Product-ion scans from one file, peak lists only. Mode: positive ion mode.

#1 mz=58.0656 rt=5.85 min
58.0662 / 24, 43.0428 / 59, 42.0584 / 3, 42.0349 / 100, 41.0389 / 7

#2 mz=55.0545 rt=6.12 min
55.0177 / 32, 54.9488 / 65, 54.9381 / 23, 53.9389 / 100

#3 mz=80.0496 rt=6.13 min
80.0502 / 96, 78.0418 / 33, 61.9736 / 7, 53.0397 / 100, 52.0283 / 6, 51.0240 / 2

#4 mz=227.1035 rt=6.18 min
209.1257 / 6, 209.0885 / 8, 194.0092 / 3, 183.0274 / 5, 182.0811 / 5, 171.0314 / 3, 167.8587 / 6, 152.9037 / 8, 149.1033 / 4, 143.0773 / 3, 139.9569 / 7, 138.0838 / 6, 126.1290 / 8, 123.9809 / 3, 116.0712 / 97, 113.9623 / 7, 113.9401 / 4, 97.0779 / 5, 95.0603 / 8, 94.9461 / 7, 94.0035 / 3, 84.0794 / 9, 84.0453 / 100, 83.0503 / 5, 70.9569 / 3, 70.0662 / 84, 68.9969 / 5, 60.0555 / 5

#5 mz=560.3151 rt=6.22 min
560.3152 / 100, 552.3033 / 3, 542.3012 / 7, 494.6537 / 9, 473.9588 / 6, 463.2303 / 4, 456.0200 / 5, 453.2026 / 3, 451.9478 / 2, 415.1707 / 6, 391.1161 / 4, 380.0418 / 4, 370.2341 / 7, 307.0773 / 5, 306.0226 / 6, 301.0429 / 5, 289.9661 / 9, 284.0330 / 4, 281.1100 / 4, 273.0560 / 10, 270.9841 / 9, 262.9986 / 4, 257.9729 / 16, 257.1556 / 3, 243.1405 / 11, 242.1548 / 5, 183.0863 / 6, 60.0548 / 6

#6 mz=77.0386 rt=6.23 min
59.0685 / 15, 51.0243 / 56, 48.9900 / 53, 46.9872 / 100, 46.9754 / 96, 41.0386 / 60

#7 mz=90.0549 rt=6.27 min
81.9364 / 9, 72.9376 / 100, 71.9285 / 33, 71.0564 / 2, 55.9480 / 11, 55.9342 / 8, 46.0665 / 2, 45.0340 / 8, 44.0508 / 20, 43.0421 / 10, 42.0359 / 4

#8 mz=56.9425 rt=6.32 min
56.9429 / 100, 42.0350 / 62, 41.0266 / 27

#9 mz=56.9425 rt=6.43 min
56.9432 / 100, 42.0347 / 45

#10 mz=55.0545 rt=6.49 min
53.0375 / 44, 43.0176 / 17, 40.0319 / 100

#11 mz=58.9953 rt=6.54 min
58.9959 / 100, 43.0427 / 21, 43.0187 / 20, 42.0354 / 1, 41.9587 / 3, 41.0398 / 3

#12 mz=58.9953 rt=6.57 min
58.9958 / 100, 56.9794 / 3, 44.0277 / 7, 43.0188 / 32, 42.0350 / 13, 41.0924 / 2, 41.0386 / 7

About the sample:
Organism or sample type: Homo sapiens
Instrument: 6545 Q-TOF LC/MS
Project: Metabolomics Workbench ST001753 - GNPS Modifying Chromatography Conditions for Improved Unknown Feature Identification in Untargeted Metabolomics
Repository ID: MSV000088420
